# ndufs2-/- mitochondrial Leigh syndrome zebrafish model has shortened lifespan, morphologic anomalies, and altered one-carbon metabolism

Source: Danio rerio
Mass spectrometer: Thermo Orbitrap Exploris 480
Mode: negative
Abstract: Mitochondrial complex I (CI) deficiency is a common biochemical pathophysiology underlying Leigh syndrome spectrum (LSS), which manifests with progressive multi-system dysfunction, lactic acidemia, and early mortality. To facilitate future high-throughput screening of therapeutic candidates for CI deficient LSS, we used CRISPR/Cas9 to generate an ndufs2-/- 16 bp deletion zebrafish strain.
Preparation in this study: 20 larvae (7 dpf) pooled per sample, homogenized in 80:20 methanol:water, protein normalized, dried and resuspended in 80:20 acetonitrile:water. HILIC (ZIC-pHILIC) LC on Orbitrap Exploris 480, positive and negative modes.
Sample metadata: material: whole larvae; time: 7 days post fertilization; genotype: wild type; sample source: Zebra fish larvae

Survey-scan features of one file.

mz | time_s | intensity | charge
197.076 | 468 | 1.8e5 | -
257.078 | 468 | 1.7e5 | -
208.065 | 468 | 1.5e5 | -
136.991 | 468 | 1.3e5 | -
259.005 | 469 | 8.0e5 | -
720.062 | 469 | 6.9e5 | 1
174.089 | 469 | 4.2e5 | -
700.077 | 469 | 4.0e5 | -
825.074 | 469 | 3.7e5 | -
408.012 | 469 | 3.4e5 | -
736.036 | 469 | 2.7e5 | -
345.077 | 469 | 2.6e5 | -
166.030 | 469 | 2.3e5 | -
122.025 | 469 | 2.1e5 | -
578.011 | 469 | 2.0e5 | -
532.275 | 469 | 1.9e5 | -
156.002 | 469 | 1.7e5 | -
890.218 | 469 | 1.3e5 | -
180.088 | 471 | 2.2e6 | -
403.556 | 471 | 1.2e6 | 2
970.478 | 471 | 3.3e5 | -
562.037 | 471 | 3.1e5 | -
123.020 | 471 | 2.4e5 | -
185.082 | 471 | 2.3e5 | -
580.166 | 471 | 1.8e5 | -
174.041 | 471 | 1.5e5 | -
669.205 | 471 | 1.4e5 | -
157.015 | 471 | 1.4e5 | -
255.229 | 471 | 1.3e5 | -
618.275 | 471 | 1.2e5 | -
231.099 | 472 | 1.3e6 | 1
269.213 | 472 | 7.1e5 | -
808.120 | 472 | 6.5e5 | 1
94.981 | 472 | 5.7e5 | -
222.135 | 472 | 5.3e5 | -
411.110 | 472 | 3.4e5 | -
628.788 | 472 | 3.1e5 | -
348.088 | 472 | 2.7e5 | -
346.072 | 472 | 2.1e5 | -
459.233 | 472 | 1.5e5 | -
213.114 | 472 | 1.2e5 | -
684.085 | 472 | 1.2e5 | -
229.072 | 472 | 1.2e5 | -
196.073 | 474 | 1.7e6 | -
305.046 | 474 | 1.6e6 | 1
403.018 | 474 | 1.3e6 | -
385.008 | 474 | 1.1e6 | -
299.098 | 474 | 4.3e5 | -
402.022 | 474 | 3.4e5 | -
95.025 | 474 | 3.4e5 | -
360.088 | 474 | 2.9e5 | -
347.026 | 474 | 2.9e5 | -
372.117 | 474 | 2.9e5 | -
384.011 | 474 | 2.4e5 | -
942.923 | 474 | 2.3e5 | -
154.948 | 474 | 1.8e5 | -
190.036 | 474 | 1.8e5 | -
297.973 | 474 | 1.8e5 | -
275.054 | 474 | 1.6e5 | -
309.171 | 474 | 1.4e5 | -
134.048 | 474 | 1.3e5 | -
184.062 | 474 | 1.2e5 | -
113.036 | 475 | 1.7e6 | -
194.032 | 475 | 1.2e6 | -
325.116 | 475 | 6.6e5 | -
114.020 | 475 | 6.3e5 | -
395.084 | 475 | 6.2e5 | -
294.030 | 475 | 6.1e5 | -
249.056 | 475 | 4.4e5 | -
278.043 | 475 | 4.0e5 | -
323.074 | 475 | 3.8e5 | -
213.050 | 475 | 3.4e5 | -
262.094 | 475 | 2.8e5 | -
189.005 | 475 | 2.6e5 | -
553.159 | 475 | 2.4e5 | -
83.014 | 475 | 2.2e5 | -
210.932 | 475 | 2.2e5 | -
150.035 | 475 | 1.9e5 | -
153.028 | 475 | 1.9e5 | -
132.044 | 475 | 1.4e5 | -
389.168 | 475 | 1.2e5 | -
111.009 | 477 | 1.4e6 | -
226.013 | 477 | 1.0e6 | -
307.068 | 477 | 9.4e5 | -
585.272 | 477 | 3.9e5 | 2
182.032 | 477 | 3.8e5 | -
293.176 | 477 | 3.1e5 | -
235.130 | 477 | 2.8e5 | -
226.993 | 477 | 2.8e5 | -
199.171 | 477 | 2.1e5 | -
471.106 | 477 | 2.1e5 | -
226.993 | 477 | 2.1e5 | -
216.015 | 477 | 2.0e5 | -
213.186 | 477 | 1.7e5 | -
158.083 | 477 | 1.6e5 | -
349.162 | 477 | 1.3e5 | -
91.030 | 477 | 1.2e5 | -
254.016 | 478 | 1.8e6 | -
275.089 | 478 | 1.1e6 | -
112.988 | 478 | 1.0e6 | -
300.040 | 478 | 9.1e5 | -
145.015 | 478 | 7.6e5 | -
172.958 | 478 | 7.0e5 | -
259.094 | 478 | 5.5e5 | -
228.010 | 478 | 3.7e5 | -
236.005 | 478 | 3.6e5 | -
187.025 | 478 | 3.6e5 | -
412.032 | 478 | 3.4e5 | -
255.237 | 478 | 3.1e5 | -
211.002 | 478 | 3.0e5 | -
219.051 | 478 | 2.9e5 | -
227.000 | 478 | 2.8e5 | -
224.972 | 478 | 2.8e5 | -
629.290 | 478 | 2.4e5 | -
171.067 | 478 | 2.4e5 | -
266.071 | 478 | 2.4e5 | -
942.421 | 478 | 2.3e5 | 1
475.056 | 478 | 2.2e5 | -
163.025 | 478 | 1.9e5 | -
469.048 | 478 | 1.8e5 | -
171.020 | 478 | 1.7e5 | -
331.174 | 478 | 1.5e5 | -
186.040 | 478 | 1.5e5 | -
230.067 | 478 | 1.2e5 | -
156.029 | 478 | 1.1e5 | -
387.075 | 479 | 2.1e6 | 1
264.055 | 479 | 1.7e6 | 1
200.050 | 479 | 1.4e6 | -
233.031 | 479 | 6.2e5 | -
453.074 | 479 | 5.8e5 | -
288.066 | 479 | 5.3e5 | -
253.003 | 479 | 4.6e5 | -
386.078 | 479 | 4.5e5 | -
102.020 | 479 | 3.9e5 | -
189.077 | 479 | 3.3e5 | -
969.187 | 479 | 2.6e5 | -
306.069 | 479 | 2.6e5 | -
365.037 | 479 | 1.7e5 | -
217.072 | 479 | 1.7e5 | -
233.067 | 479 | 1.6e5 | -
155.072 | 479 | 1.3e5 | -
418.093 | 479 | 1.2e5 | -
431.092 | 481 | 2.2e6 | 1
664.119 | 481 | 1.8e6 | 1
168.043 | 481 | 1.0e6 | -
161.057 | 481 | 5.7e5 | -
278.999 | 481 | 5.4e5 | -
367.052 | 481 | 5.3e5 | -
673.099 | 481 | 3.1e5 | -
264.109 | 481 | 2.5e5 | -
356.976 | 481 | 2.3e5 | -
167.024 | 481 | 2.2e5 | -
213.150 | 481 | 1.8e5 | -
278.003 | 481 | 1.7e5 | -
156.999 | 481 | 1.4e5 | -
143.047 | 481 | 1.4e5 | -
309.110 | 481 | 1.3e5 | -
201.022 | 481 | 1.3e5 | -
125.900 | 481 | 1.3e5 | -
344.033 | 482 | 1.7e6 | -
202.072 | 482 | 1.5e6 | 1
358.047 | 482 | 1.5e6 | -
635.143 | 482 | 1.5e6 | 1
307.074 | 482 | 1.4e6 | 1
351.057 | 482 | 1.2e6 | -
332.082 | 482 | 9.8e5 | 1
613.161 | 482 | 7.6e5 | -
170.046 | 482 | 6.0e5 | -
481.102 | 482 | 5.5e5 | -
228.099 | 482 | 5.3e5 | -
641.092 | 482 | 5.1e5 | -
651.117 | 482 | 4.9e5 | -
341.052 | 482 | 4.1e5 | -
375.038 | 482 | 4.0e5 | -
657.125 | 482 | 3.6e5 | -
409.177 | 482 | 2.8e5 | -
364.082 | 482 | 2.2e5 | -
160.008 | 482 | 2.0e5 | -
379.069 | 482 | 2.0e5 | -
818.210 | 482 | 1.9e5 | -
559.089 | 482 | 1.9e5 | -
90.028 | 482 | 1.7e5 | -
143.037 | 482 | 1.5e5 | -
505.119 | 482 | 1.2e5 | -
225.065 | 484 | 9.3e5 | -
288.067 | 484 | 9.1e5 | -
254.079 | 484 | 7.8e5 | -
307.077 | 484 | 7.2e5 | 1
521.133 | 484 | 6.7e5 | -
390.081 | 484 | 5.3e5 | -
288.054 | 484 | 4.5e5 | -
796.228 | 484 | 4.3e5 | 1
210.089 | 484 | 3.7e5 | -
511.125 | 484 | 3.3e5 | -
245.078 | 484 | 2.1e5 | -
205.072 | 484 | 1.6e5 | -
170.057 | 484 | 1.4e5 | -
260.089 | 484 | 1.2e5 | -
159.067 | 485 | 1.2e6 | -
114.937 | 485 | 3.4e5 | -
